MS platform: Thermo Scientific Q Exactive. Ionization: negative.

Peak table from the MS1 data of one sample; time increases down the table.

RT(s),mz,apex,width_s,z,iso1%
187,276.931,7.6e4,8,-,-
187,255.822,7.1e4,7,-,-
187,257.819,6.9e4,7,-,-
187,176.961,6.7e4,6,-,-
187,291.945,6.6e4,5,-,-
187,275.981,5.9e4,4,-,-
187,187.109,5.7e4,8,-,-
187,258.921,5.6e4,8,-,-
187,302.066,5.2e4,4,-,-
187,201.983,5.1e4,4,-,-
187,150.056,4.6e4,20,-,-
187,190.037,3.7e5,8,1,9
187,137.024,3.4e5,14,-,-
187,225.026,3.0e5,5,-,-
187,223.029,2.9e5,7,-,-
187,179.038,2.7e5,10,-,-
187,119.077,1.8e5,12,-,-
187,191.020,1.3e5,10,-,-
187,278.153,1.3e5,6,-,-
187,96.960,9.1e4,6,-,-
187,122.976,8.6e4,8,-,-
187,210.842,8.0e4,10,-,-
187,225.010,6.6e4,6,-,-
187,167.989,6.2e4,12,-,-
187,99.962,6.0e4,8,-,-
187,169.835,5.5e4,7,-,-
187,329.922,5.4e4,8,-,-
187,270.798,5.0e4,9,-,-
187,319.056,4.9e4,5,-,-
188,132.954,1.8e5,5,-,-
188,150.887,1.6e5,11,-,-
188,97.965,1.6e5,9,-,-
188,157.976,1.4e5,5,-,-
188,250.048,1.4e5,9,-,-
188,156.018,1.2e5,11,-,-
188,171.889,1.2e5,9,-,-
188,252.045,9.8e4,8,-,-
188,303.997,6.7e4,9,-,-
188,282.984,5.5e4,9,-,-
188,178.018,4.8e4,7,-,-
188,280.150,4.6e4,7,-,-
188,244.916,4.5e4,9,-,-
189,121.944,3.7e5,24,-,-
189,167.836,3.1e5,8,-,-
189,169.833,2.8e5,8,-,-
189,175.001,1.8e5,5,-,-
189,171.832,1.1e5,7,-,-
189,173.885,6.2e4,11,-,-
189,112.004,5.0e4,73,-,-
189,159.030,4.9e4,17,-,-
189,158.015,4.9e4,12,-,-
189,173.829,4.6e4,7,-,-
189,138.890,4.1e4,5,-,-
189,135.895,4.3e5,11,-,-
189,124.984,3.4e5,35,-,-
189,132.900,1.9e5,10,-,-
189,173.009,1.9e5,13,-,-
189,158.847,1.8e5,11,-,-
189,200.023,1.7e5,7,-,-
189,174.839,1.7e5,4,-,-
189,137.892,1.3e5,9,-,-
189,172.842,1.2e5,5,-,-
189,329.152,1.2e5,5,-,-
189,177.905,1.1e5,17,-,-
189,166.833,9.5e4,8,-,-
189,157.863,9.3e4,11,-,-
189,111.009,7.8e4,19,-,-
189,356.171,7.6e4,10,-,-
189,268.801,6.9e4,11,-,-
189,171.831,6.9e4,9,-,-
189,305.172,6.7e4,9,-,-
189,173.045,6.3e4,13,-,-
189,156.866,5.4e4,8,-,-
189,154.881,5.2e4,13,-,-
189,246.913,5.1e4,10,-,-
189,262.002,5.0e4,7,-,-
189,151.874,4.7e4,7,-,-
189,198.907,4.5e4,29,-,-
189,160.061,4.4e4,21,-,-
190,236.005,2.0e5,31,-,-
190,187.061,7.4e4,15,-,-
190,142.051,7.3e4,76,-,-
190,176.836,5.8e4,4,-,-
190,303.013,5.8e4,9,-,-
190,128.901,5.6e4,10,-,-
190,340.943,4.1e4,7,-,-
190,130.992,8.9e4,29,-,-
190,154.869,8.1e4,9,-,-
190,112.988,6.5e4,11,-,-
191,136.862,6.9e4,23,-,-
191,118.051,4.5e4,125,-,-
191,203.799,4.2e4,9,-,-
192,254.015,4.4e5,55,-,-
192,134.866,2.7e5,56,-,-
192,193.815,2.6e5,10,-,-
192,136.863,1.9e5,52,-,-
192,239.059,1.6e5,56,-,-
192,237.861,4.2e4,14,-,-
192,134.865,4.2e5,57,-,-
192,143.865,5.5e4,40,-,-
192,96.009,4.6e4,132,-,-
192,295.820,4.3e4,9,-,-
193,312.908,6.7e4,15,-,-
194,127.897,1.7e5,59,-,-
194,105.019,1.2e5,6,-,-
194,165.069,9.8e4,8,-,-
194,159.879,6.8e4,48,-,-
194,177.845,4.1e4,14,-,-
195,125.899,3.5e5,60,-,-
195,220.032,2.4e5,8,-,-
195,158.061,1.0e5,14,-,-
195,183.037,1.0e5,27,-,-
195,141.071,8.9e4,5,-,-
195,277.067,7.7e4,15,-,-
195,179.903,7.6e4,17,-,-
195,105.955,6.5e4,5,-,-
195,214.884,5.3e4,11,-,-
195,162.940,4.8e4,46,-,-
195,113.989,4.1e4,34,-,-
195,241.056,4.1e4,12,-,-
195,94.030,8.1e4,177,-,-
196,234.976,2.4e5,57,-,-
196,116.051,1.3e5,12,-,-
196,236.971,9.3e4,51,-,-
196,222.030,7.9e4,11,-,-
196,140.964,7.9e4,6,-,-
196,255.822,5.5e4,13,-,-
196,278.000,5.0e4,29,-,-
196,330.032,4.9e4,11,-,-
196,86.025,4.6e4,11,-,-
196,253.031,1.8e5,54,-,-
196,246.075,1.5e5,14,-,-
196,618.176,5.9e4,8,-,-
196,340.033,5.3e4,12,-,-
196,257.819,5.1e4,12,-,-
196,212.887,4.8e4,12,-,-
197,141.868,7.7e4,44,-,-
197,116.935,4.4e4,60,-,-
198,109.041,1.1e5,175,-,-
198,261.041,8.8e4,15,-,-
198,189.858,2.2e5,50,-,-
198,165.020,1.1e5,66,-,-
198,144.045,8.7e4,22,-,-
198,105.954,7.5e4,26,-,-
198,165.056,6.3e4,49,-,-
199,179.038,4.1e5,11,-,-
199,187.861,3.2e5,50,-,-
199,99.926,8.2e4,53,-,-
199,110.976,7.1e4,9,-,-
199,162.056,5.9e4,29,-,-
200,130.051,3.6e5,14,-,-
200,80.965,5.6e4,9,-,-
200,153.922,4.6e4,35,-,-
200,127.001,1.0e5,37,-,-
201,155.874,5.1e4,38,-,-
201,180.066,4.2e4,47,-,-
202,118.993,1.9e5,12,-,-
202,140.963,9.7e4,32,-,-
202,314.946,8.4e4,51,-,-
202,166.051,7.6e4,130,-,-
202,85.974,5.7e4,27,-,-
202,201.025,4.3e5,61,-,-
202,225.064,4.2e4,16,-,-
203,105.019,7.8e4,6,-,-
203,285.085,5.7e4,17,-,-
203,288.060,4.8e4,16,-,-
204,204.924,9.3e4,42,-,-
204,239.987,5.6e4,10,-,-
205,155.010,3.0e5,11,-,-
206,121.041,5.5e4,9,-,-
206,267.073,4.7e4,26,-,-
206,198.892,4.6e4,26,-,-
206,111.020,4.2e5,20,-,-
206,143.021,1.1e5,57,-,-
206,187.042,5.2e4,9,-,-
206,289.902,4.9e4,40,-,-
207,88.997,1.8e5,6,-,-
207,164.005,5.2e4,4,-,-
207,171.027,4.6e4,11,-,-
208,225.926,1.3e5,44,-,-
208,176.002,8.4e4,11,-,-
208,96.962,8.5e4,12,-,-
208,141.071,7.4e4,6,-,-
208,106.025,6.1e4,6,-,-
208,185.043,5.4e4,11,-,-
209,219.077,1.6e5,13,-,-
209,141.071,9.7e4,6,-,-
209,201.057,6.2e4,9,-,-
209,202.026,5.5e4,54,-,-
209,218.006,5.3e4,52,-,-
209,147.963,5.9e4,50,-,-
209,176.983,4.5e4,18,-,-
210,105.019,8.2e4,8,-,-
210,157.077,4.3e4,12,-,-
210,165.030,4.3e4,16,-,-
210,197.020,4.1e4,62,-,-
210,130.039,2.4e5,4,-,-
210,166.016,1.2e5,135,-,-
211,89.051,1.9e5,8,-,-
211,119.077,1.8e5,5,-,-
